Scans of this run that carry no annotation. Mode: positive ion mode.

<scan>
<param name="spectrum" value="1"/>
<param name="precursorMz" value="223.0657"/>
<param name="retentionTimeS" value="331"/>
<moz>223.0661 207.0326 190.9988 209.0095 182.9652 178.9715 190.0908 124.1134 114.0488 105.9645</moz>
<intensity>100 93 87 51 40 38 37 35 34 33</intensity>
</scan>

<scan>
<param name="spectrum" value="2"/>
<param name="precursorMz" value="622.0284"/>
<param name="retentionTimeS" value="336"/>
<moz>622.0286 540.0120 290.9249 287.9394 477.9969 351.9669 247.9292 393.9683 164.9617 352.9338</moz>
<intensity>100 12 4 4 4 4 4 4 4 4</intensity>
</scan>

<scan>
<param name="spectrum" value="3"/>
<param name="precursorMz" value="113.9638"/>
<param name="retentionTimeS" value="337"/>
<moz>113.9639 90.9447 100.0275 100.0159 88.0219 97.0085 97.0609</moz>
<intensity>100 13 9 7 7 7 7</intensity>
</scan>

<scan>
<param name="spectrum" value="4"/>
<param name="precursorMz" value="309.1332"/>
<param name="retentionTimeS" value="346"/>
<moz>309.1346 234.9345 137.0930 181.0722 166.8692 184.0303 304.1827 161.0291 245.1497 146.8595</moz>
<intensity>100 15 15 14 14 13 13 12 11 11</intensity>
</scan>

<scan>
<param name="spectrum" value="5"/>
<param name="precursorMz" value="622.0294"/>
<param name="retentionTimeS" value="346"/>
<moz>622.0268 540.0076 475.9920 243.9413 415.9704 455.9852 246.9203 290.9271 291.9409 558.0167</moz>
<intensity>100 13 10 8 6 5 5 5 5 4</intensity>
</scan>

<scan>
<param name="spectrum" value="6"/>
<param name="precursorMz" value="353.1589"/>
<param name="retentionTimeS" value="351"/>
<moz>353.1574 210.9680 271.0905 98.9752 149.0227 229.1203 133.1042 351.2090 295.1544 335.2146</moz>
<intensity>100 11 11 9 8 8 8 8 8 8</intensity>
</scan>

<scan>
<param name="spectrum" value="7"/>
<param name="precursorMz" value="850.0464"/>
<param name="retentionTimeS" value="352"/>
<moz>807.9990 809.0160 850.0468 655.9711 247.9307 234.9658 809.9940 337.9422 846.1371 328.9772</moz>
<intensity>100 37 23 15 13 12 11 11 11 10</intensity>
</scan>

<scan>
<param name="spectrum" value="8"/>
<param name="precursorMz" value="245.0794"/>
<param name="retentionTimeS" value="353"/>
<moz>245.0805 192.0238 163.0286 102.0938 123.0133 99.0791 154.9928 211.9822 86.0576 150.9686</moz>
<intensity>100 16 14 12 12 11 11 11 10 10</intensity>
</scan>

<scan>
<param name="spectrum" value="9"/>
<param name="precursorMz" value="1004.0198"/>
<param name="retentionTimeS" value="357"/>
<moz>943.9974 773.1918 84.0490 285.1242 449.0532 375.1966 742.7461 714.6362 141.1155 238.1249</moz>
<intensity>100 21 21 17 16 15 15 15 14 14</intensity>
</scan>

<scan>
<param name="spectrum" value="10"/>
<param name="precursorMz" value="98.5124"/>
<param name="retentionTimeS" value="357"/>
<moz>96.0083 88.0037 87.0029 77.0082 86.0064</moz>
<intensity>100 41 29 19 12</intensity>
</scan>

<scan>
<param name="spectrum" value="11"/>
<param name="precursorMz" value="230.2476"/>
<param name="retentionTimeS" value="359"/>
<moz>230.2494 123.0464 189.0142 115.0764 98.9554 84.9618 157.0163 192.9095 218.0417 172.8798</moz>
<intensity>100 9 9 8 8 7 7 7 7 7</intensity>
</scan>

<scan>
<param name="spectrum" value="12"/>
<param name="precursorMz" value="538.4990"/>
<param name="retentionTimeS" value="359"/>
<moz>507.4973 498.4912 95.0102 442.6930 438.6989 480.4826 175.9852 350.3745 243.1481 379.1636</moz>
<intensity>100 84 25 16 16 16 14 14 13 13</intensity>
</scan>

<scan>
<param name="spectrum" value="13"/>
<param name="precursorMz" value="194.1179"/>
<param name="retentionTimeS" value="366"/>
<moz>194.1197 83.0233 177.0233 149.0071 82.9402 171.9529 168.9446 104.9065 134.8890 134.9796</moz>
<intensity>100 13 12 11 10 10 10 8 8 8</intensity>
</scan>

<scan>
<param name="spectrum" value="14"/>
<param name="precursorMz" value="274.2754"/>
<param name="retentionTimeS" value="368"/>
<moz>274.2764 254.2495 255.2526 256.2625 259.0160 137.9905 197.9908 100.0747 162.9204 168.9475</moz>
<intensity>100 15 13 11 6 5 5 5 5 5</intensity>
</scan>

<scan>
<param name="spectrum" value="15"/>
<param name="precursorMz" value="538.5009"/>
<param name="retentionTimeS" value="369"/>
<moz>507.5021 498.4813 498.9917 433.9393 225.0045 305.9654 268.8325 347.6777 411.9447 283.1996</moz>
<intensity>100 76 24 18 17 17 15 15 15 14</intensity>
</scan>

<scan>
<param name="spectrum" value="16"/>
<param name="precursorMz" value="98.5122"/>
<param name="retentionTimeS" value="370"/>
<moz>87.0029 96.0093 85.0232 79.0160 88.0255 95.0172 95.9941 88.0042 94.0241</moz>
<intensity>100 87 51 26 22 16 16 14 6</intensity>
</scan>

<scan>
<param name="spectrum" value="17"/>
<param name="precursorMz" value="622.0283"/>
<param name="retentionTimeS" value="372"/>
<moz>622.0294 540.0082 393.9735 455.9851 269.9321 477.9908 225.9274 208.9611 475.9902 287.9465</moz>
<intensity>100 12 8 7 6 5 5 4 4 3</intensity>
</scan>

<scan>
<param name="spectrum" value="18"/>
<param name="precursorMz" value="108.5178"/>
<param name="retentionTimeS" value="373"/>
<moz>87.0046 77.9990 96.0108 86.0043 105.0391 82.9961 105.0145 87.0710 99.0326</moz>
<intensity>100 44 42 24 12 11 10 9 9</intensity>
</scan>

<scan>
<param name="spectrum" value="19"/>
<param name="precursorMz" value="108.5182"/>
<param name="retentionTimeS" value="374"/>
<moz>87.0040 96.0123 95.0105 105.0149 88.0035</moz>
<intensity>100 18 10 10 9</intensity>
</scan>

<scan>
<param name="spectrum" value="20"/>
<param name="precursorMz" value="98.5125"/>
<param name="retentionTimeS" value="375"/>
<moz>87.0045 96.0099 77.9984 97.0066 88.0050 76.0185 94.0291 85.0224 95.1216</moz>
<intensity>100 57 21 17 16 9 8 7 7</intensity>
</scan>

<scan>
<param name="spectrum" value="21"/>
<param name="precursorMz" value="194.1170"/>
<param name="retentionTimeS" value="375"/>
<moz>194.1202 135.0450 169.9904 116.0131 152.9033 132.8900 134.8871 112.0836 151.0648 175.0973</moz>
<intensity>100 15 13 12 11 9 9 8 7 7</intensity>
</scan>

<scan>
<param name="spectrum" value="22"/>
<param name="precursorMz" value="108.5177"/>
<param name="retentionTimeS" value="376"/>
<moz>86.0077 87.0039 96.0087 82.9984 97.9327 77.9958 90.0094 90.9510 95.0106 90.8962</moz>
<intensity>100 86 55 28 26 21 19 17 17 12</intensity>
</scan>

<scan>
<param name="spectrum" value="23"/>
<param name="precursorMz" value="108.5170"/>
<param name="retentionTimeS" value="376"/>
<moz>87.0035 96.0095 86.0066 90.9043 88.0253 97.0339 105.0305</moz>
<intensity>100 40 20 15 11 11 10</intensity>
</scan>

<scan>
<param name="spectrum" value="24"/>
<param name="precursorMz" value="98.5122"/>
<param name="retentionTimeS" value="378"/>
<moz>87.0043 96.0108 78.0003 94.0284 96.9986 87.0739 86.9043 82.9960</moz>
<intensity>100 62 41 19 17 14 12 8</intensity>
</scan>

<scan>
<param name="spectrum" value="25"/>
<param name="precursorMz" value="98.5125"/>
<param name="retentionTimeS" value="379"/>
<moz>87.0043 96.0076 88.0035 97.0095 82.9954</moz>
<intensity>100 33 32 17 10</intensity>
</scan>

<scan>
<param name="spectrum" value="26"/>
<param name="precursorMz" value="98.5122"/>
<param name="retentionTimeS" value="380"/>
<moz>87.0042 96.0104 88.0062 77.9986 97.0069</moz>
<intensity>100 98 21 10 10</intensity>
</scan>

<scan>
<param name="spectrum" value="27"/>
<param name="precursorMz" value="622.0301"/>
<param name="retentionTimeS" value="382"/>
<moz>622.0303 540.0105 477.9866 331.9529 558.0201 274.9344 243.9454 290.9286 289.9380 246.9267</moz>
<intensity>100 16 6 6 6 5 5 4 3 3</intensity>
</scan>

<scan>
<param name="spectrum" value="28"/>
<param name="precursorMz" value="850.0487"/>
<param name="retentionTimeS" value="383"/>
<moz>808.0004 850.0491 227.9252 809.0042 675.9734 838.8632 216.9557 655.9768 810.0070 758.0452</moz>
<intensity>100 20 12 12 11 10 10 9 9 8</intensity>
</scan>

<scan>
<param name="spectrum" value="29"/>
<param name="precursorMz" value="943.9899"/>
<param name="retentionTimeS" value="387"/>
<moz>943.9925 930.0698 942.1839 545.8309 938.3470 841.3270 507.5245 129.1013 602.8926 120.0825</moz>
<intensity>100 30 19 16 15 14 14 13 13 12</intensity>
</scan>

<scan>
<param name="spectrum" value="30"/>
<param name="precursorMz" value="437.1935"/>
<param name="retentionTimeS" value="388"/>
<moz>437.1900 150.0680 402.4490 383.7439 209.0782 321.9134 328.0216 354.9877 339.9966 143.0289</moz>
<intensity>100 19 19 19 17 16 16 16 15 14</intensity>
</scan>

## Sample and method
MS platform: maXis 4G
Sample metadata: run type: blank
Title: Nobel twin study blood plasma
